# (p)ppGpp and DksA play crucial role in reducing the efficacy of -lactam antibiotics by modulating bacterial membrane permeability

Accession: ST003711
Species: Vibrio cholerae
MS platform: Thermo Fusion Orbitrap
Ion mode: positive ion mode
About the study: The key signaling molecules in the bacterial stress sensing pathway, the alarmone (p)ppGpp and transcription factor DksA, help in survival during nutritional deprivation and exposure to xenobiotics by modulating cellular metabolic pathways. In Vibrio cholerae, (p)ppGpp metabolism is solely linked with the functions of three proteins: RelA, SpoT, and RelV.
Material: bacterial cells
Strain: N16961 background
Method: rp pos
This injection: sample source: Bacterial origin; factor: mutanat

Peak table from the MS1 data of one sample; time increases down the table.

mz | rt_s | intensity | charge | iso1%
922.117 | 643 | 8.2e3 | - | -
721.832 | 645 | 1.4e4 | - | -
480.514 | 645 | 1.3e4 | - | -
438.503 | 645 | 1.2e4 | - | -
668.655 | 646 | 2.1e4 | - | -
401.341 | 646 | 2.1e4 | - | -
730.502 | 646 | 1.1e4 | - | -
247.206 | 646 | 8.6e3 | - | -
409.329 | 648 | 3.5e4 | - | -
275.201 | 648 | 3.1e4 | - | -
369.336 | 648 | 2.3e4 | - | -
699.478 | 648 | 1.5e4 | - | -
732.455 | 648 | 1.5e4 | - | -
585.528 | 648 | 1.5e4 | - | -
785.464 | 648 | 9.8e3 | - | -
237.221 | 648 | 9.0e3 | - | -
526.520 | 650 | 3.4e4 | 1 | 37
707.464 | 650 | 3.1e4 | 2 | 76
257.267 | 650 | 2.6e4 | - | -
722.487 | 650 | 2.2e4 | 2 | 106
715.952 | 650 | 9.1e3 | 2 | 120
151.112 | 650 | 9.1e3 | - | -
200.201 | 652 | 2.5e4 | - | -
350.267 | 652 | 2.4e4 | - | -
375.251 | 652 | 2.2e4 | - | -
788.415 | 652 | 1.5e4 | - | -
681.472 | 652 | 1.5e4 | - | -
567.499 | 652 | 1.2e4 | - | -
723.489 | 652 | 9.9e3 | 3 | 92
730.977 | 652 | 9.5e3 | - | -
467.102 | 652 | 9.1e3 | - | -
282.279 | 654 | 3.8e4 | - | -
584.525 | 654 | 3.7e4 | - | -
529.374 | 654 | 2.4e4 | - | -
573.400 | 654 | 2.4e4 | - | -
460.799 | 654 | 2.3e4 | - | -
709.983 | 654 | 1.4e4 | - | -
608.429 | 655 | 3.7e4 | 1 | 43
466.293 | 655 | 3.4e4 | - | -
485.347 | 655 | 2.3e4 | - | -
694.456 | 655 | 1.5e4 | 2 | 83
327.252 | 655 | 1.3e4 | - | -
383.316 | 655 | 1.1e4 | - | -
144.066 | 655 | 8.6e3 | - | -
175.985 | 655 | 7.5e3 | - | -
445.171 | 657 | 2.4e4 | - | -
351.251 | 657 | 1.9e4 | - | -
245.051 | 657 | 1.6e4 | - | -
283.203 | 657 | 1.1e4 | - | -
604.538 | 657 | 9.2e3 | - | -
186.004 | 659 | 3.2e4 | - | -
342.726 | 659 | 2.7e4 | 2 | 57
429.198 | 659 | 2.6e4 | - | -
344.225 | 659 | 2.2e4 | - | -
168.978 | 659 | 2.1e4 | - | -
708.517 | 659 | 1.9e4 | - | -
593.514 | 659 | 1.7e4 | - | -
358.701 | 659 | 1.5e4 | - | -
467.277 | 659 | 1.3e4 | - | -
452.483 | 659 | 1.0e4 | - | -
140.952 | 659 | 9.5e3 | - | -
950.646 | 659 | 8.3e3 | - | -
376.174 | 661 | 3.9e4 | - | -
693.477 | 661 | 3.5e4 | - | -
583.442 | 661 | 3.3e4 | - | -
339.289 | 662 | 2.2e4 | - | -
529.869 | 662 | 1.8e4 | - | -
737.501 | 662 | 1.5e4 | - | -
392.288 | 662 | 7.5e3 | - | -
267.268 | 664 | 3.9e4 | - | -
235.206 | 664 | 2.7e4 | - | -
382.441 | 664 | 1.7e4 | - | -
560.471 | 664 | 9.3e3 | - | -
352.321 | 666 | 3.1e4 | - | -
772.585 | 666 | 2.7e4 | 1 | 49
648.469 | 666 | 2.6e4 | - | -
677.583 | 666 | 2.4e4 | 1 | 49
722.167 | 666 | 1.7e4 | - | -
556.893 | 666 | 1.5e4 | - | -
821.529 | 666 | 1.3e4 | - | -
734.857 | 666 | 1.1e4 | - | -
496.509 | 666 | 1.1e4 | - | -
97.101 | 666 | 9.9e3 | - | -
321.315 | 668 | 3.0e4 | - | -
542.877 | 668 | 2.1e4 | - | -
383.400 | 668 | 2.0e4 | - | -
451.426 | 668 | 1.5e4 | - | -
653.582 | 670 | 3.2e4 | 1 | 51
363.310 | 670 | 3.2e4 | - | -
369.750 | 670 | 1.5e4 | - | -
247.206 | 671 | 2.5e4 | - | -
708.473 | 671 | 1.7e4 | - | -
273.221 | 671 | 1.3e4 | - | -
313.177 | 673 | 2.0e4 | - | -
355.734 | 673 | 1.7e4 | - | -
658.441 | 675 | 2.9e4 | 1 | 47
283.203 | 675 | 2.1e4 | - | -
293.175 | 675 | 8.0e3 | - | -
700.986 | 675 | 7.4e3 | - | -
685.710 | 677 | 3.1e4 | - | -
695.355 | 677 | 2.9e4 | - | -
679.473 | 677 | 2.3e4 | - | -
337.707 | 677 | 1.8e4 | - | -
934.640 | 677 | 1.2e4 | - | -
722.989 | 677 | 1.1e4 | - | -
343.296 | 677 | 7.3e3 | - | -
702.535 | 678 | 3.5e4 | 1 | 43
707.491 | 678 | 2.7e4 | 1 | 41
584.437 | 678 | 2.6e4 | - | -
369.336 | 678 | 2.5e4 | - | -
501.340 | 678 | 2.4e4 | - | -
545.366 | 678 | 2.0e4 | - | -
690.729 | 678 | 2.0e4 | 1 | 41
690.293 | 678 | 1.7e4 | - | -
751.518 | 678 | 1.6e4 | - | -
437.360 | 678 | 1.2e4 | - | -
716.963 | 678 | 6.3e3 | - | -
763.595 | 678 | 6.2e3 | - | -
457.314 | 680 | 3.6e4 | - | -
663.465 | 680 | 3.4e4 | - | -
597.458 | 680 | 3.3e4 | 1 | 31
452.358 | 680 | 3.1e4 | - | -
496.385 | 680 | 2.8e4 | - | -
355.282 | 680 | 2.4e4 | - | -
641.482 | 680 | 1.6e4 | - | -
363.196 | 680 | 1.6e4 | - | -
376.260 | 680 | 1.5e4 | - | -
685.509 | 680 | 1.0e4 | - | -
291.196 | 682 | 3.4e4 | - | -
408.332 | 682 | 3.0e4 | - | -
179.070 | 682 | 2.7e4 | - | -
702.493 | 682 | 2.6e4 | 2 | 58
299.201 | 682 | 1.7e4 | - | -
690.274 | 682 | 1.3e4 | - | -
718.968 | 682 | 1.2e4 | - | -
410.472 | 684 | 3.0e4 | - | -
378.335 | 684 | 2.6e4 | - | -
357.741 | 684 | 1.9e4 | - | -
690.282 | 686 | 2.5e4 | 1 | 42
356.316 | 686 | 1.7e4 | - | -
285.221 | 686 | 9.9e3 | - | -
172.751 | 686 | 7.9e3 | - | -
694.517 | 687 | 3.8e4 | - | -
523.601 | 687 | 3.0e4 | 1 | 27
368.425 | 687 | 2.2e4 | - | -
708.974 | 687 | 1.6e4 | - | -
310.310 | 687 | 1.1e4 | - | -
758.480 | 687 | 9.8e3 | 1 | 57
540.383 | 687 | 9.1e3 | - | -
434.324 | 687 | 8.2e3 | - | -
277.180 | 687 | 7.4e3 | - | -
156.274 | 687 | 7.3e3 | - | -
154.965 | 687 | 7.2e3 | - | -
675.423 | 689 | 3.3e4 | 1 | 45
653.443 | 689 | 1.9e4 | - | -
357.745 | 689 | 1.8e4 | - | -
707.506 | 689 | 1.7e4 | - | -
790.431 | 689 | 1.2e4 | - | -
480.550 | 689 | 8.9e3 | - | -
269.211 | 689 | 6.9e3 | - | -
175.985 | 689 | 6.8e3 | - | -
427.251 | 691 | 2.0e4 | - | -
715.499 | 691 | 9.9e3 | - | -
687.477 | 691 | 6.9e3 | - | -
475.282 | 693 | 2.0e4 | - | -
366.727 | 693 | 1.6e4 | - | -
342.726 | 693 | 1.4e4 | - | -
472.835 | 693 | 1.2e4 | 2 | 66
155.107 | 693 | 6.3e3 | - | -
275.237 | 694 | 2.5e4 | - | -
774.458 | 694 | 2.1e4 | 1 | 43
728.465 | 694 | 1.5e4 | - | -
722.166 | 694 | 1.0e4 | - | -
724.977 | 696 | 3.6e4 | 2 | 82
695.463 | 696 | 3.3e4 | 2 | 67
640.624 | 696 | 2.7e4 | - | -
587.465 | 696 | 2.2e4 | - | -
774.528 | 696 | 1.6e4 | - | -
403.738 | 696 | 1.3e4 | - | -
610.613 | 696 | 9.0e3 | - | -
505.859 | 698 | 3.6e4 | 2 | 59
406.329 | 698 | 3.3e4 | 1 | 20
704.486 | 698 | 2.9e4 | 1 | 48
732.554 | 698 | 2.4e4 | - | -
615.496 | 698 | 2.4e4 | - | -
323.207 | 698 | 2.3e4 | - | -
772.518 | 698 | 1.9e4 | - | -
582.509 | 698 | 1.7e4 | - | -
723.970 | 698 | 1.4e4 | 2 | 88
683.462 | 698 | 1.3e4 | - | -
447.347 | 698 | 1.3e4 | - | -
730.503 | 698 | 1.1e4 | - | -
587.549 | 698 | 9.4e3 | - | -
663.455 | 700 | 3.1e4 | 1 | 46
723.494 | 700 | 3.1e4 | 2 | 103
766.559 | 700 | 2.8e4 | 1 | 40
734.471 | 700 | 2.0e4 | - | -
685.436 | 700 | 2.0e4 | - | -
421.329 | 700 | 1.7e4 | - | -
382.332 | 700 | 1.4e4 | - | -
